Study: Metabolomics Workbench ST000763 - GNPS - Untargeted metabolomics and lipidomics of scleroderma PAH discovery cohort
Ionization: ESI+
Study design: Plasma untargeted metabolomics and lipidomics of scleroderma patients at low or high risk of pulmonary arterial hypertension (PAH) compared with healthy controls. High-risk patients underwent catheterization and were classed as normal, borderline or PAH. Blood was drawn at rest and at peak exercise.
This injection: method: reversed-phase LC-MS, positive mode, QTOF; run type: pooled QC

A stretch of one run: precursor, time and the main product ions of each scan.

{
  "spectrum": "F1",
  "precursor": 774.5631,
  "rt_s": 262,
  "mz_array": [774.5582, 756.5527, 184.0729],
  "intensity_array": [999, 594, 191]
}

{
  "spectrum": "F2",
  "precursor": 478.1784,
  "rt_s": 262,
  "mz_array": [88.1143, 371.1008, 281.0513, 355.0715, 88.0772, 478.1779, 297.0817, 266.9972, 207.0311, 223.0639, 221.0877, 443.3515, 445.3934, 428.3662, 461.1656],
  "intensity_array": [999, 517, 384, 350, 273, 144, 128, 107, 102, 89, 70, 55, 40, 37, 26]
}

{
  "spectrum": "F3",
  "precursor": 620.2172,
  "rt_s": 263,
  "mz_array": [620.2220, 100.1121, 525.2227, 537.2504, 587.0302, 525.0005, 508.9836, 217.1174, 555.2647, 603.0596, 525.8785, 272.9377, 184.0776, 284.9774, 560.0563, 585.3141, 567.3027],
  "intensity_array": [999, 333, 267, 170, 153, 114, 77, 76, 65, 55, 41, 31, 17, 17, 16, 8, 8]
}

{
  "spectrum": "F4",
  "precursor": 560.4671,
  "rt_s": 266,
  "mz_array": [560.4691, 461.3615, 443.3514, 177.0563, 149.0619, 397.3687, 425.3444, 179.0692, 100.1121, 542.4470, 443.3127, 203.1120, 294.2489, 231.1340, 219.1047],
  "intensity_array": [999, 676, 473, 101, 87, 85, 63, 63, 56, 55, 40, 27, 24, 14, 14]
}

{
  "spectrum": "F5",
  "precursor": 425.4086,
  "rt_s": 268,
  "mz_array": [88.0773, 88.1132, 425.4107, 326.2777, 239.1497, 70.0669, 325.3045],
  "intensity_array": [999, 902, 713, 29, 27, 24, 24]
}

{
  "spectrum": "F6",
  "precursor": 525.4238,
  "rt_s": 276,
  "mz_array": [525.4305, 59.0645, 184.0682, 484.3602, 88.1118, 480.3723, 104.1041, 101.1189],
  "intensity_array": [999, 238, 79, 76, 54, 51, 24, 23]
}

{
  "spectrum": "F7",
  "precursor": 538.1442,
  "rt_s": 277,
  "mz_array": [281.0507, 521.1118, 223.0629, 538.1454, 207.0315, 503.1058, 299.0615, 297.0788, 415.0334, 326.9699, 341.0107, 400.9838, 265.0107, 297.0993, 147.0650, 221.0823, 415.0487, 521.2560],
  "intensity_array": [999, 806, 560, 419, 350, 317, 133, 108, 82, 81, 74, 66, 50, 47, 39, 38, 30, 25]
}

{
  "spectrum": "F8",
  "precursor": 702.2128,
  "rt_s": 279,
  "mz_array": [702.2127, 355.0708, 371.1018, 429.0894, 445.1203, 341.0187, 281.0512, 223.0637, 667.1730, 266.9994, 297.0824, 207.0325, 519.1388, 315.0928, 685.1899, 503.1103, 651.1447, 463.1304, 147.0653, 415.0359, 73.0487, 149.0447],
  "intensity_array": [999, 739, 734, 550, 507, 348, 235, 185, 180, 152, 124, 50, 45, 39, 31, 26, 24, 22, 21, 16, 15, 15]
}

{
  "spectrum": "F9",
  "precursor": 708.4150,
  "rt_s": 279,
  "mz_array": [708.4086, 88.1136, 621.3104, 88.0769, 375.0975, 359.0683, 449.1085, 433.0911, 357.0685, 358.0621],
  "intensity_array": [999, 121, 27, 20, 9, 8, 6, 6, 5, 5]
}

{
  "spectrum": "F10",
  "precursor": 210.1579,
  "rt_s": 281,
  "mz_array": [151.0825, 168.1105, 126.0631, 193.1392, 126.0776, 59.0558, 175.0942, 127.9482, 95.9630],
  "intensity_array": [999, 624, 304, 161, 130, 89, 77, 44, 38]
}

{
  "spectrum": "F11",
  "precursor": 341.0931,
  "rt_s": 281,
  "mz_array": [341.0941, 324.9853, 91.0571, 175.0218, 229.0363, 265.0668, 281.0520, 73.0491, 167.0821, 182.0682, 165.0740, 153.0711, 221.0113, 281.2460, 81.0744, 77.0500, 229.0523, 247.0538, 215.0345, 111.0577],
  "intensity_array": [999, 288, 79, 55, 52, 50, 46, 45, 44, 37, 35, 34, 31, 23, 19, 18, 16, 11, 10, 7]
}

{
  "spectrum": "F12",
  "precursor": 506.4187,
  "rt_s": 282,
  "mz_array": [489.3103, 377.1898, 433.2510, 88.1135, 321.1288, 88.0765, 265.0656, 446.3732, 407.3544, 428.3712, 418.3751, 407.3448],
  "intensity_array": [999, 563, 334, 288, 164, 152, 116, 98, 85, 76, 57, 33]
}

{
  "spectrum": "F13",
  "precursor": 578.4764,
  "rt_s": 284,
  "mz_array": [561.4872, 578.4837, 543.4778, 100.1127, 525.4627, 461.3576, 479.3682, 419.3544, 183.0648, 245.2271, 511.1961, 477.3995, 332.1281, 406.4108, 561.5349, 560.4791, 518.2896, 391.3615, 165.1304, 279.2303, 88.1139, 479.3965],
  "intensity_array": [999, 831, 441, 191, 145, 90, 88, 75, 75, 64, 47, 42, 38, 35, 33, 33, 32, 28, 27, 23, 23, 23]
}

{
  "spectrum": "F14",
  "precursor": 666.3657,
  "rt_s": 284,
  "mz_array": [666.3729, 621.2980, 625.4283, 621.3253, 100.1109, 549.4008, 279.1167, 509.1733, 603.4322, 492.0501, 109.0981],
  "intensity_array": [999, 302, 170, 170, 75, 71, 51, 34, 19, 17, 8]
}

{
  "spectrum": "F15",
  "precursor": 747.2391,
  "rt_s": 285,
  "mz_array": [747.2379, 59.0632, 184.0737, 100.1123, 631.1636, 356.0600, 520.9254, 687.3370, 685.1112, 687.1649, 616.1902],
  "intensity_array": [999, 118, 51, 25, 18, 14, 13, 11, 11, 8, 7]
}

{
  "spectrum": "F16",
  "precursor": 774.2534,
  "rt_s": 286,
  "mz_array": [774.2511, 184.0741, 756.5668, 88.0777, 88.1126, 615.1657, 714.4824, 675.1362, 763.5472, 756.1551, 520.3328, 502.3205, 124.9993, 100.1092, 161.0951],
  "intensity_array": [999, 616, 207, 111, 92, 55, 53, 52, 37, 37, 30, 30, 30, 27, 25]
}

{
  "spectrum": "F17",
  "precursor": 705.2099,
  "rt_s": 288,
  "mz_array": [705.2121, 372.1006, 373.1013, 343.0168, 356.0625, 374.0966, 355.0609, 430.0840, 358.0657, 432.0976, 184.0709, 432.0823, 371.0988, 355.0758, 357.0648, 446.1207, 431.0720, 431.0996, 645.3134, 357.0772, 282.0525, 356.0763],
  "intensity_array": [999, 319, 269, 238, 230, 205, 205, 189, 189, 187, 171, 164, 152, 140, 138, 135, 133, 133, 113, 112, 108, 98]
}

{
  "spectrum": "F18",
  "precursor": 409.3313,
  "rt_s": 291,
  "mz_array": [409.3321, 149.0215, 392.2879, 150.0261, 151.0784, 165.0898, 177.0897, 373.3073, 233.1534, 251.1650, 71.0875, 391.3336, 179.1049, 391.3178, 279.1979, 335.2578, 57.0732, 85.1030, 293.2146, 289.2274, 280.1651, 193.1315],
  "intensity_array": [999, 355, 250, 170, 145, 143, 116, 89, 87, 78, 76, 73, 70, 68, 64, 60, 54, 54, 52, 52, 51, 47]
}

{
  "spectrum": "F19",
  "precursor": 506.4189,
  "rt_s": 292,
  "mz_array": [88.1139, 399.1310, 446.3675, 88.0777, 399.1141, 418.3716, 400.3580, 488.4187, 471.2366, 445.3557, 369.1159, 116.1068, 100.1146, 404.3549, 177.0975, 147.0595, 419.3207],
  "intensity_array": [999, 392, 355, 343, 297, 251, 153, 145, 95, 92, 84, 71, 66, 33, 29, 27, 22]
}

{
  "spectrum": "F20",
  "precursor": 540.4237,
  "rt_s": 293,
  "mz_array": [477.4077, 327.2012, 100.1112, 88.1153, 343.0678, 505.3659, 505.3976, 505.4579, 463.3941, 419.3452, 199.1708, 458.3266, 155.0654, 123.1203],
  "intensity_array": [999, 827, 826, 398, 363, 294, 294, 294, 281, 267, 184, 140, 81, 72]
}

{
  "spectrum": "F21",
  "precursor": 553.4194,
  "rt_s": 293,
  "mz_array": [553.4175, 59.0625, 101.1218, 88.1137, 100.1116, 517.4418],
  "intensity_array": [999, 393, 61, 41, 26, 20]
}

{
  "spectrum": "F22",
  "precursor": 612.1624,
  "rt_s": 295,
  "mz_array": [612.1673, 355.0695, 281.0514, 371.1011, 297.0839, 595.1381, 223.0653, 266.9986, 207.0326, 433.3953, 299.0598, 373.0834, 432.3858, 487.0575, 357.0586, 265.0232, 432.4041, 431.3834, 165.0951, 166.0915, 400.9876, 505.0840],
  "intensity_array": [999, 972, 814, 403, 341, 242, 182, 167, 121, 97, 80, 67, 58, 53, 40, 39, 30, 30, 29, 28, 24, 21]
}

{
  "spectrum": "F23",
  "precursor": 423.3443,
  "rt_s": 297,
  "mz_array": [423.3403, 324.3300, 177.0899, 391.3221, 336.1643, 321.2393, 165.0882, 406.2706, 405.3482, 322.1618, 214.9835, 279.1963, 265.1750, 405.3755, 355.2965, 191.1035, 381.3462, 100.1116, 324.1976, 71.0887, 261.1819, 151.0774],
  "intensity_array": [999, 283, 209, 199, 161, 158, 153, 152, 152, 135, 129, 126, 102, 101, 95, 87, 74, 69, 68, 64, 61, 61]
}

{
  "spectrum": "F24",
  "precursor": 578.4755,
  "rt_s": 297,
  "mz_array": [561.4890, 100.1120, 543.4819, 525.4675, 307.2547, 543.4548, 518.3364, 461.3643, 518.3686, 479.3773, 537.3098, 293.2452, 546.4615, 83.0863, 145.1021, 135.1199, 511.2072, 116.1419, 116.1008],
  "intensity_array": [999, 461, 410, 212, 104, 85, 75, 64, 60, 58, 46, 34, 31, 24, 24, 23, 22, 21, 21]
}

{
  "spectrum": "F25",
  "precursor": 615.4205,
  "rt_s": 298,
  "mz_array": [615.4288, 598.4604, 501.2820, 556.3878, 452.3688, 613.4623, 556.1997, 555.2914],
  "intensity_array": [999, 85, 62, 41, 30, 26, 8, 8]
}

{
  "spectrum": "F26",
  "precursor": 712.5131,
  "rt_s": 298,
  "mz_array": [712.5210, 695.5029, 184.0798, 100.1072, 429.3819, 88.1101, 59.0640],
  "intensity_array": [999, 482, 248, 198, 126, 72, 70]
}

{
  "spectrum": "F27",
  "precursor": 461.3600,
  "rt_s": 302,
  "mz_array": [419.3537, 429.3667, 153.0529, 177.0889, 387.3510, 149.0984, 219.1367, 403.3773, 401.3615, 401.3955, 385.3423, 205.1572, 195.0679, 289.2199, 155.0683, 165.0879, 71.0877, 191.1476, 355.2355, 347.2841],
  "intensity_array": [999, 512, 258, 244, 82, 51, 46, 42, 42, 42, 41, 40, 39, 36, 35, 35, 29, 29, 26, 26]
}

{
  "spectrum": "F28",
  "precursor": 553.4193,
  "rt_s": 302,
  "mz_array": [553.4255, 59.0628, 357.2497, 500.4461, 356.0913, 523.3810, 175.1525, 341.0081, 184.0724],
  "intensity_array": [999, 322, 235, 70, 59, 47, 41, 38, 14]
}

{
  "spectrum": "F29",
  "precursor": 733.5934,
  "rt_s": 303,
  "mz_array": [675.5436, 184.0732, 733.5992],
  "intensity_array": [999, 289, 169]
}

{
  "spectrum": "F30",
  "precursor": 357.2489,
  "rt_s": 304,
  "mz_array": [357.2506, 348.2429, 162.9476, 222.0201, 236.2328, 340.2403, 236.2462, 264.2689, 86.1018, 239.1431, 118.9206, 118.9281, 348.2660, 228.1323, 136.9339, 184.0674, 59.0664, 98.0963, 57.0729, 184.0875],
  "intensity_array": [999, 309, 258, 74, 70, 58, 48, 42, 39, 36, 33, 26, 24, 24, 18, 14, 12, 10, 8, 7]
}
